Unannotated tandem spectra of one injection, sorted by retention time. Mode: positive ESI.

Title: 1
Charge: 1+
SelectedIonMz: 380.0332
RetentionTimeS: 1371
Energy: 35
ions:
- {x: 311.9622, i: 999}

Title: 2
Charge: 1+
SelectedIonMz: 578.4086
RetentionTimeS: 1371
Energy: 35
ions:
- {x: 560.4003, i: 999}
- {x: 561.4708, i: 55}

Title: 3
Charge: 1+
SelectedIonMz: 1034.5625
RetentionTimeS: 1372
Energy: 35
ions:
- {x: 398.3479, i: 58}
- {x: 416.4817, i: 68}
- {x: 578.3492, i: 49}
- {x: 902.5627, i: 56}
- {x: 1016.4854, i: 999}

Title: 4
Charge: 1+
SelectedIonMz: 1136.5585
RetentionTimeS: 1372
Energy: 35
ions:
- {x: 458.3703, i: 60}
- {x: 1076.4110, i: 999}
- {x: 1118.4263, i: 85}

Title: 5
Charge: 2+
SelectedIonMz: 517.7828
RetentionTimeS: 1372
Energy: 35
ions:
- {x: 273.2787, i: 50}
- {x: 429.1597, i: 56}
- {x: 444.2521, i: 97}
- {x: 458.2986, i: 999}
- {x: 499.1116, i: 156}
- {x: 500.4308, i: 55}

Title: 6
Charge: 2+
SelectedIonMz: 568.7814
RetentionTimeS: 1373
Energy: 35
ions:
- {x: 172.1459, i: 127}
- {x: 184.1808, i: 132}
- {x: 220.2958, i: 218}
- {x: 304.7058, i: 88}
- {x: 383.1964, i: 121}
- {x: 404.7105, i: 95}
- {x: 407.2350, i: 152}
- {x: 419.1594, i: 92}
- {x: 471.2783, i: 759}
- {x: 478.3535, i: 337}
- {x: 486.3631, i: 96}
- {x: 487.2045, i: 107}
- {x: 492.9498, i: 115}
- {x: 532.4988, i: 195}
- {x: 534.0186, i: 103}
- {x: 537.3367, i: 473}
- {x: 547.9584, i: 255}
- {x: 550.2727, i: 999}
- {x: 551.0790, i: 723}
- {x: 552.3918, i: 244}
- {x: 561.0512, i: 89}
- {x: 764.9359, i: 154}

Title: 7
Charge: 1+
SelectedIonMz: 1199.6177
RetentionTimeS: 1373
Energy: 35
ions:
- {x: 966.6736, i: 756}
- {x: 1078.2419, i: 999}
- {x: 1181.4604, i: 638}

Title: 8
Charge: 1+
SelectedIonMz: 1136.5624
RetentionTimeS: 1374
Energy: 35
ions:
- {x: 458.3665, i: 53}
- {x: 1076.4299, i: 999}
- {x: 1118.4517, i: 76}

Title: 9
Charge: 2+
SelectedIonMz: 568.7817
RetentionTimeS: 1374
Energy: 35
ions:
- {x: 207.2245, i: 126}
- {x: 316.1410, i: 111}
- {x: 330.4576, i: 147}
- {x: 333.1268, i: 147}
- {x: 338.3876, i: 210}
- {x: 407.4946, i: 364}
- {x: 413.7883, i: 251}
- {x: 424.1694, i: 275}
- {x: 432.2484, i: 167}
- {x: 470.3345, i: 110}
- {x: 471.1509, i: 854}
- {x: 473.6714, i: 133}
- {x: 479.2767, i: 146}
- {x: 515.9025, i: 437}
- {x: 538.3520, i: 100}
- {x: 541.3958, i: 359}
- {x: 546.6462, i: 161}
- {x: 548.0129, i: 359}
- {x: 550.3320, i: 688}
- {x: 551.2624, i: 999}
- {x: 557.1408, i: 347}
- {x: 560.3610, i: 196}

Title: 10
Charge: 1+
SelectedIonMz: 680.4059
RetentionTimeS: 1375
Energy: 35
ions:
- {x: 591.3188, i: 41}
- {x: 606.2257, i: 67}
- {x: 620.3807, i: 999}
- {x: 662.3979, i: 42}

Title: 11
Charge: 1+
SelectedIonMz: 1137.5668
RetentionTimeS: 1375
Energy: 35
ions:
- {x: 458.3672, i: 45}
- {x: 459.3944, i: 33}
- {x: 1076.6104, i: 363}
- {x: 1077.4795, i: 999}
- {x: 1118.7692, i: 33}
- {x: 1119.6165, i: 95}

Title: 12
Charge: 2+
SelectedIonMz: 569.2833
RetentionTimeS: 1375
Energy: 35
ions:
- {x: 386.1110, i: 228}
- {x: 468.3564, i: 294}
- {x: 471.4920, i: 331}
- {x: 472.4527, i: 232}
- {x: 476.9561, i: 316}
- {x: 495.1743, i: 423}
- {x: 503.7322, i: 157}
- {x: 505.7433, i: 363}
- {x: 507.2885, i: 241}
- {x: 520.4709, i: 266}
- {x: 521.3437, i: 184}
- {x: 525.4330, i: 437}
- {x: 533.0421, i: 228}
- {x: 541.8123, i: 471}
- {x: 542.8007, i: 273}
- {x: 548.7120, i: 999}
- {x: 550.8081, i: 313}
- {x: 552.0443, i: 545}
- {x: 558.7923, i: 532}
- {x: 559.9298, i: 135}
- {x: 587.5195, i: 237}
- {x: 781.2493, i: 152}

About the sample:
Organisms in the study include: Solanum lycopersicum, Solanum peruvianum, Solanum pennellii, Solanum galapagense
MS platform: LTQ-FT (Thermo Fisher Scientific)
Sample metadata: organism: Solanum pennellii; tissue: fruit; cultivar: LA0716
Dataset: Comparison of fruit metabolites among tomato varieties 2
